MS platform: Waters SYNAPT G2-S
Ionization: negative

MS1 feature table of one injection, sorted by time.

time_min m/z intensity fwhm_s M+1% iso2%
6.38 359.169 3.5e3 21 - -
6.38 113.024 3.4e3 42 - -
6.38 297.171 2.9e3 32 - -
6.38 193.035 2.1e3 46 - -
6.46 415.197 7.6e5 17 18 -
6.46 487.088 3.5e4 20 - -
6.46 392.135 1.2e4 13 - -
6.46 437.179 9.9e3 21 24 -
6.46 283.061 4.7e3 20 - -
6.46 457.208 4.0e3 17 - -
6.46 414.221 2.1e3 42 - -
6.52 253.144 1.2e4 17 - -
6.52 363.017 9.0e3 17 - -
6.52 358.132 5.3e3 17 - -
6.52 379.176 4.8e3 49 - -
6.52 431.227 4.4e3 22 - -
6.52 305.160 4.1e3 20 - -
6.52 469.206 4.1e3 25 - -
6.52 275.005 4.0e3 17 - -
6.52 472.255 3.1e3 17 - -
6.52 319.122 3.1e3 22 - -
6.52 268.155 2.8e3 20 - -
6.52 411.202 2.5e3 66 - -
6.60 329.161 1.5e5 13 - -
6.60 415.233 3.4e4 22 - -
6.60 212.129 1.6e4 22 - -
6.60 227.129 1.1e4 17 - -
6.60 401.182 1.1e4 17 23 -
6.60 397.147 9.3e3 25 - -
6.60 225.113 7.4e3 17 - -
6.60 249.112 4.7e3 17 - -
6.60 364.180 3.3e3 12 - -
6.60 280.117 2.3e3 25 - -
6.60 364.996 2.0e3 17 - -
6.60 285.040 2.0e3 22 - -
6.66 387.202 8.8e4 17 18 -
6.66 379.013 2.5e4 17 14 -
6.66 383.171 2.4e4 13 19 -
6.66 356.153 1.7e4 29 22 -
6.66 299.056 1.1e4 17 19 -
6.66 201.113 1.1e4 17 - -
6.66 413.218 8.8e3 32 - -
6.66 419.228 7.0e3 17 - -
6.66 455.190 6.9e3 25 - -
6.66 425.182 4.3e3 20 27 -
6.66 407.007 4.2e3 17 - -
6.66 222.113 3.1e3 13 - -
6.66 269.139 2.9e3 17 - -
6.66 451.158 2.9e3 24 - -
6.66 183.103 2.8e3 17 - -
6.66 284.033 2.7e3 17 - -
6.66 346.169 2.1e3 50 - -
6.74 233.095 2.0e4 12 - -
6.74 288.127 1.1e4 16 - -
6.74 224.129 9.3e3 16 - -
6.74 327.217 8.7e3 16 - -
6.74 427.197 4.1e3 16 30 -
6.74 267.160 4.1e3 16 - -
6.74 265.144 3.6e3 20 - -
6.74 481.208 3.4e3 16 - -
6.80 347.023 4.4e4 17 - -
6.80 380.974 6.4e3 12 - -
6.80 429.213 4.7e3 20 - -
6.80 483.221 3.4e3 25 - -
6.80 351.147 2.8e3 17 - -
6.80 417.211 2.6e3 20 - -
6.86 316.122 1.6e5 15 14 -
6.86 255.160 9.6e3 15 - -
6.86 314.107 7.1e3 24 19 -
6.86 214.145 4.5e3 20 - -
6.86 363.147 3.9e3 15 - -
6.86 404.173 3.2e3 25 - -
6.86 409.187 2.7e3 29 - -
6.86 300.126 2.2e3 15 - -
6.86 345.155 2.0e3 17 - -
6.94 456.169 8.5e3 32 - -
6.94 226.144 6.7e3 17 - -
6.94 229.144 3.2e3 20 - -
6.94 271.155 2.2e3 17 - -
7.00 514.284 3.0e4 12 - -
7.00 363.181 6.8e3 29 27 -
7.00 429.248 3.3e3 13 - -
7.00 254.917 2.0e3 123 - -
7.08 309.101 1.3e4 17 16 -
7.08 253.145 5.3e3 17 24 -
7.08 250.144 2.4e3 17 - -
7.08 481.174 2.1e3 12 - -
7.08 249.113 2.0e3 12 - -
7.14 343.176 2.7e4 13 - -
7.14 290.143 9.7e3 20 - -
7.14 328.122 8.6e3 17 - -
7.14 238.145 4.0e3 20 - -
7.14 393.192 3.9e3 29 26 -
7.14 347.165 2.4e3 17 - -
7.22 266.140 3.6e4 15 14 -
7.22 365.034 1.4e4 15 - -
7.22 264.125 6.2e3 15 - -
7.22 270.171 5.7e3 15 - -
7.22 225.150 4.9e3 15 - -
7.22 295.155 4.8e3 24 - -
7.22 334.128 4.1e3 25 - -
7.22 595.289 2.2e3 42 47 -
7.28 293.138 3.1e3 29 - -
7.34 351.054 5.8e3 12 - -
7.34 240.161 4.6e3 15 - -
7.42 251.129 3.7e4 17 15 -
7.42 351.182 4.4e3 17 - -
7.42 369.192 2.6e3 20 - -
7.47 333.171 2.9e3 20 - -
7.55 335.060 6.5e4 17 17 -
7.55 363.018 1.1e4 17 21 3
7.55 283.061 6.1e3 17 18 -
7.61 361.079 2.9e3 17 - -
7.69 346.169 5.6e4 12 - -
7.69 330.138 5.3e4 12 16 -
7.69 342.138 1.7e4 28 18 -
7.69 529.066 3.3e3 77 31 -
7.69 337.205 2.5e3 25 20 -
7.69 209.085 2.4e3 20 - -
7.69 311.223 2.2e3 42 - -
7.75 702.280 3.4e3 17 33 -
7.81 351.181 5.3e3 24 17 -
7.81 476.277 2.1e3 28 21 -
7.89 453.210 4.1e4 17 - -
7.89 313.238 6.3e3 13 - -
7.89 498.289 4.7e3 13 31 -
7.89 307.155 3.0e3 20 - -
7.95 265.148 6.1e4 20 13 4
7.95 463.210 5.5e3 17 - -
7.95 333.134 2.0e3 24 - -
8.03 335.185 2.3e3 25 - -
8.17 297.153 2.5e4 37 15 5
8.17 293.212 4.1e3 15 - -
8.17 483.273 3.0e3 45 30 -
8.22 344.154 8.0e5 17 14 5
8.22 412.141 1.7e4 20 20 -
8.22 315.255 6.5e3 15 - -
8.22 484.072 2.9e3 17 29 -
8.22 480.129 2.1e3 17 - -
8.36 363.181 2.6e3 28 - -
8.42 476.279 3.7e4 28 - -
8.42 295.228 1.8e4 17 - -
8.42 339.200 6.3e3 72 22 -
8.42 279.233 3.4e3 17 - -
8.42 595.289 2.4e3 64 - -
8.42 409.236 2.3e3 97 22 -
8.50 415.226 4.6e3 49 22 -
8.56 447.134 8.2e3 20 26 -
8.56 571.289 7.8e3 62 34 -
8.64 480.310 2.5e4 20 - -
8.64 452.279 9.9e3 20 - -
8.64 333.171 6.0e3 28 21 -
8.64 297.243 2.3e3 40 - -
8.70 793.401 1.0e4 57 44 -
8.70 381.231 3.6e3 28 17 -
8.76 791.385 3.6e3 94 - -
8.84 295.228 3.5e3 17 - -
8.89 301.157 4.8e4 17 14 3
8.89 369.145 4.1e3 20 21 -
8.97 299.259 2.3e4 17 18 -
8.97 347.186 1.3e4 17 - -
8.97 367.247 3.0e3 20 - -
9.03 309.174 5.9e3 32 16 -
9.03 279.163 2.0e3 29 - -
9.11 311.202 2.3e3 15 - -
9.23 311.169 5.0e4 44 18 5
9.23 415.249 1.4e4 20 - -
9.23 361.202 1.3e4 12 - -
9.23 429.190 2.1e3 29 - -
9.31 299.259 5.9e3 17 - -
9.31 271.228 3.2e3 25 - -
9.31 194.906 2.9e3 122 - -
9.31 327.254 2.3e3 13 - -
9.37 327.127 5.2e3 17 - -
9.45 353.143 5.8e4 13 - -
9.45 321.210 5.3e3 40 18 5
9.51 379.158 3.0e5 17 26 -
9.51 116.928 2.5e4 187 - -
9.51 279.233 1.7e4 25 - -
9.51 377.164 1.3e4 20 - -
9.51 351.218 1.1e4 17 17 -
9.51 341.142 8.0e3 15 30 -
9.59 377.272 3.9e3 45 - -
9.59 117.929 2.9e3 50 - -
9.65 367.157 1.0e4 17 - -
9.65 431.192 5.6e3 33 42 17
9.79 381.173 6.5e4 13 27 6
9.79 355.157 4.8e4 17 30 6
9.79 353.163 2.5e3 17 16 -
9.93 443.295 8.7e3 13 34 -
9.93 100.933 6.8e3 214 - -
9.93 369.173 5.1e3 17 22 -
9.98 655.420 1.9e4 17 - -
10.06 144.923 2.5e3 96 - -
10.18 383.189 3.0e4 15 32 8
10.32 409.310 8.2e3 16 - -
10.40 134.895 2.1e3 242 - -
10.45 805.529 2.8e4 16 - -
11.00 833.562 2.2e3 15 73 -
11.33 421.226 1.9e5 28 19 6
11.33 489.213 1.1e4 31 23 8
11.39 836.579 6.2e3 20 50 11
11.94 293.179 2.1e4 36 15 5
12.05 451.201 2.1e3 76 24 -
12.19 317.176 6.8e3 43 21 5
12.27 325.184 2.2e4 96 - -
13.07 331.192 3.0e3 40 31 -
13.20 326.188 5.1e3 96 - -
13.20 393.171 2.1e3 28 - -
13.26 788.768 4.5e3 17 14 31
13.26 568.832 3.7e3 25 8 29
13.26 720.781 2.9e3 32 - -
13.26 348.896 2.6e3 73 - -
13.26 500.845 2.4e3 81 - -
13.26 652.792 2.3e3 28 - -
13.34 248.960 4.1e4 25 - -
13.34 112.986 3.5e4 20 - -
13.34 316.948 3.0e4 20 - -
13.34 180.973 1.4e4 25 - -
13.34 332.922 8.3e3 20 7 -
13.34 552.858 6.9e3 17 10 19
13.34 772.794 6.4e3 17 - -
13.34 484.870 6.1e3 20 6 -
13.34 704.807 5.5e3 17 - -
13.34 264.935 5.4e3 53 - -
13.34 636.819 5.3e3 17 9 26
13.34 416.883 4.1e3 60 - -
13.40 391.226 2.4e3 25 - -
13.46 595.288 1.8e4 12 - -
13.46 433.236 4.2e3 17 - -
13.46 571.289 3.2e3 12 - -
13.46 309.101 2.4e3 20 - -
13.60 116.928 7.5e3 25 11 -
13.60 152.895 2.2e3 56 - -
13.68 258.991 3.6e3 16 9 -
13.68 232.976 3.1e3 21 - -
13.74 199.996 5.8e3 23 18 -
